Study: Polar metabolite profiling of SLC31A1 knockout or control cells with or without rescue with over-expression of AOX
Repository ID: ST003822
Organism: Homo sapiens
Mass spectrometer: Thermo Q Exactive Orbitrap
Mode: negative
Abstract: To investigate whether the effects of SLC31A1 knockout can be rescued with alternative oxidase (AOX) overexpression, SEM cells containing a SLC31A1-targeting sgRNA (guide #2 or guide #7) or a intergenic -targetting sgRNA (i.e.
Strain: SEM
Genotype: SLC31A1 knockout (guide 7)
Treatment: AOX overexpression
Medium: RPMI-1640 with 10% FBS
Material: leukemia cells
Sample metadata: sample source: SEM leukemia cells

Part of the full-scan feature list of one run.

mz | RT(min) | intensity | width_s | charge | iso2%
258.004 | 6.35 | 7.3e5 | 18 | - | -
307.003 | 6.36 | 9.0e5 | 9 | - | -
87.996 | 6.36 | 9.0e5 | 6 | - | -
306.967 | 6.36 | 9.0e5 | 6 | - | -
258.094 | 6.36 | 8.4e5 | 12 | - | -
395.942 | 6.36 | 7.5e5 | 15 | - | -
394.746 | 6.36 | 6.8e5 | 4 | - | -
277.996 | 6.36 | 6.5e5 | 15 | - | -
395.036 | 6.38 | 1.3e6 | 8 | - | -
395.051 | 6.38 | 7.8e5 | 7 | - | -
395.187 | 6.38 | 6.0e5 | 9 | - | -
394.867 | 6.38 | 5.1e5 | 6 | - | -
243.990 | 6.38 | 4.0e5 | 9 | - | -
307.015 | 6.38 | 3.8e5 | 30 | - | -
399.960 | 6.38 | 3.2e5 | 12 | - | -
94.996 | 6.38 | 6.2e5 | 18 | - | -
232.993 | 6.38 | 5.2e5 | 9 | - | -
214.987 | 6.38 | 4.8e5 | 13 | - | -
258.025 | 6.38 | 3.4e5 | 8 | - | -
396.175 | 6.38 | 2.7e5 | 7 | - | -
395.914 | 6.40 | 7.5e5 | 61 | - | -
395.927 | 6.40 | 6.9e5 | 58 | - | -
396.909 | 6.40 | 4.1e5 | 21 | - | -
232.986 | 6.41 | 5.1e5 | 7 | - | -
395.759 | 6.41 | 2.9e5 | 10 | - | -
182.995 | 6.43 | 2.5e5 | 7 | - | -
152.985 | 6.46 | 9.1e5 | 18 | - | -
154.004 | 6.48 | 5.0e5 | 19 | - | -
88.107 | 6.48 | 2.9e5 | 7 | - | -
98.994 | 6.48 | 2.6e5 | 7 | - | -
584.977 | 6.53 | 3.8e5 | 30 | - | -
594.979 | 6.53 | 2.5e5 | 6 | - | -
812.925 | 6.53 | 1.4e6 | 56 | - | -
257.967 | 6.53 | 1.1e6 | 7 | - | -
394.759 | 6.53 | 1.0e6 | 19 | - | -
112.988 | 6.53 | 5.3e5 | 9 | - | -
365.999 | 6.53 | 2.4e5 | 6 | - | -
306.844 | 6.53 | 1.7e5 | 13 | - | -
258.093 | 6.56 | 3.5e5 | 9 | - | -
379.979 | 6.56 | 3.5e5 | 12 | - | -
372.958 | 6.56 | 1.8e5 | 10 | - | -
153.992 | 6.58 | 1.1e6 | 10 | - | -
153.993 | 6.58 | 8.5e5 | 6 | - | -
395.942 | 6.58 | 5.1e5 | 15 | - | -
795.942 | 6.58 | 3.6e5 | 12 | - | -
156.996 | 6.58 | 2.7e5 | 12 | - | -
244.007 | 6.58 | 1.7e5 | 7 | - | -
395.995 | 6.61 | 5.0e5 | 12 | - | -
87.997 | 6.61 | 5.0e5 | 9 | - | -
277.009 | 6.61 | 3.0e5 | 12 | - | -
394.745 | 6.63 | 5.1e5 | 6 | - | -
121.030 | 6.63 | 8.9e5 | 86 | - | -
134.007 | 6.63 | 1.7e5 | 7 | - | -
813.927 | 6.66 | 5.1e5 | 21 | - | -
123.009 | 6.66 | 2.6e5 | 40 | - | -
154.985 | 6.68 | 4.9e5 | 7 | - | -
245.015 | 6.71 | 1.0e6 | 29 | - | -
88.107 | 6.71 | 2.0e5 | 6 | - | -
143.108 | 6.73 | 3.0e5 | 73 | - | -
200.998 | 6.73 | 2.6e5 | 73 | - | -
167.988 | 6.73 | 2.3e5 | 9 | - | -
307.023 | 6.75 | 1.6e5 | 9 | - | -
217.021 | 6.76 | 4.6e5 | 25 | - | -
152.985 | 6.76 | 3.4e5 | 10 | - | -
73.029 | 6.76 | 1.1e5 | 6 | - | -
270.042 | 6.77 | 1.1e5 | 15 | - | -
201.026 | 6.78 | 4.3e5 | 25 | - | -
395.183 | 6.78 | 3.7e5 | 6 | - | -
814.922 | 6.78 | 2.8e5 | 19 | - | -
108.003 | 6.78 | 2.4e5 | 6 | - | -
258.062 | 6.78 | 2.4e5 | 37 | - | -
382.966 | 6.78 | 1.8e5 | 18 | - | -
230.982 | 6.78 | 1.6e5 | 7 | - | -
568.984 | 6.78 | 1.4e5 | 11 | - | -
154.051 | 6.78 | 1.2e5 | 10 | - | -
171.103 | 6.78 | 1.1e5 | 6 | - | -
96.009 | 6.78 | 1.0e5 | 9 | - | -
394.882 | 6.80 | 2.9e5 | 7 | - | -
760.970 | 6.80 | 4.9e5 | 15 | - | -
365.036 | 6.80 | 4.2e5 | 44 | - | -
234.034 | 6.80 | 1.8e5 | 24 | - | -
229.016 | 6.80 | 1.8e5 | 10 | - | -
141.019 | 6.80 | 1.5e5 | 6 | - | -
146.025 | 6.80 | 1.5e5 | 6 | - | -
125.007 | 6.80 | 1.5e5 | 18 | - | -
337.042 | 6.80 | 1.3e5 | 22 | - | -
165.020 | 6.80 | 1.2e5 | 7 | - | -
287.041 | 6.82 | 5.3e5 | 24 | - | -
669.049 | 6.82 | 2.3e5 | 13 | 1 | -
537.009 | 6.82 | 1.1e5 | 7 | - | -
333.047 | 6.83 | 1.0e6 | 21 | 1 | 13
163.061 | 6.83 | 7.5e5 | 21 | - | -
247.063 | 6.83 | 7.4e5 | 6 | - | -
116.035 | 6.83 | 5.2e5 | 49 | - | -
291.053 | 6.83 | 4.5e5 | 6 | - | -
247.027 | 6.83 | 4.1e5 | 7 | - | -
256.047 | 6.83 | 2.9e5 | 9 | - | -
217.053 | 6.83 | 2.2e5 | 6 | - | -
133.014 | 6.83 | 2.1e5 | 25 | - | -
157.087 | 6.83 | 1.8e5 | 63 | - | -
